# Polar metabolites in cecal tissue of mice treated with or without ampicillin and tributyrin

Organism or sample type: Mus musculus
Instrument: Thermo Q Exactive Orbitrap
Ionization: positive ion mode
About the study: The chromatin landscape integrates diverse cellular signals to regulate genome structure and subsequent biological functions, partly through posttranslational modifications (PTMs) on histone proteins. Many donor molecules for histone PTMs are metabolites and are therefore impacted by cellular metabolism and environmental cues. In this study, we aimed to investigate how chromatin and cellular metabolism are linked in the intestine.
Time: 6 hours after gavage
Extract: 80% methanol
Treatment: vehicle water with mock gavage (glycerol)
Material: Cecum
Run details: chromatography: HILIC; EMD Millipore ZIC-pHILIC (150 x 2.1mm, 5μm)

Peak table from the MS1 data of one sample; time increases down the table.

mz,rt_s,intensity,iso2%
573.487,262,1.2e5,-
277.199,263,5.0e4,-
853.562,264,3.3e5,-
589.519,264,1.3e5,-
598.491,264,5.8e4,-
863.563,265,4.2e5,26
594.485,265,7.8e4,-
783.605,265,6.7e4,-
606.449,265,6.1e4,-
850.546,265,5.9e4,-
656.569,265,5.3e4,-
609.468,265,5.2e4,-
454.389,265,5.2e4,-
866.661,265,4.9e4,-
835.532,267,4.6e5,-
834.528,267,1.5e5,-
574.491,267,6.3e4,-
549.487,267,5.9e4,-
664.457,267,5.1e4,-
822.526,267,3.9e4,-
204.105,269,6.6e4,-
238.111,269,4.3e4,-
576.506,269,5.9e5,-
577.519,269,4.7e5,11
858.522,269,7.0e4,-
561.487,269,5.3e4,-
234.134,271,5.9e4,-
276.127,271,4.2e4,-
854.572,271,2.2e5,26
842.583,271,1.2e5,-
720.576,271,7.9e4,-
272.222,272,3.8e4,-
810.528,273,2.8e5,-
491.299,273,7.9e4,-
808.512,273,6.7e4,-
717.555,273,5.5e4,-
593.473,273,5.5e4,-
858.595,273,3.8e4,-
585.270,273,3.5e4,-
208.154,274,5.0e4,-
722.588,275,3.6e5,-
580.433,275,1.8e5,-
844.605,275,6.2e4,-
809.515,275,5.7e4,-
453.167,275,4.7e4,-
468.389,275,3.6e4,-
566.454,276,1.5e5,-
592.470,276,1.4e5,-
578.418,276,9.2e4,-
759.634,276,5.0e4,-
843.589,276,4.7e4,-
819.594,276,4.5e4,-
607.556,276,4.1e4,-
680.480,276,3.6e4,-
94.065,278,5.2e4,-
719.569,278,2.3e5,-
723.591,278,8.8e4,-
817.575,278,8.2e4,-
581.437,278,6.7e4,-
682.596,278,4.1e4,-
464.386,278,4.1e4,-
573.373,278,3.8e4,-
617.513,278,3.6e4,-
428.374,280,1.0e5,-
260.132,280,6.9e4,-
108.081,280,4.8e4,-
125.107,280,4.6e4,-
452.373,280,6.2e4,-
648.373,280,5.6e4,-
720.548,280,4.2e4,-
139.112,282,7.6e4,-
87.100,282,6.2e4,-
552.403,282,2.6e5,-
572.371,282,1.1e5,-
763.531,282,9.0e4,-
567.458,282,5.6e4,-
800.543,282,3.7e4,-
124.087,284,3.4e5,-
426.358,284,3.0e5,-
126.022,284,2.6e5,-
122.027,284,8.5e4,-
255.065,284,6.5e4,-
538.386,284,4.1e5,-
550.387,284,3.8e5,-
448.342,284,1.8e5,-
782.602,284,1.2e5,-
774.529,284,8.8e4,-
530.287,284,6.5e4,-
450.358,284,6.4e4,-
732.584,284,4.9e4,-
64.016,285,3.4e5,-
282.137,285,1.8e5,-
206.139,285,1.4e5,-
264.127,285,1.1e5,-
94.929,285,5.7e4,-
570.356,286,1.6e5,-
446.326,286,1.2e5,-
553.406,286,8.5e4,-
424.342,287,3.0e5,-
190.144,287,1.3e5,-
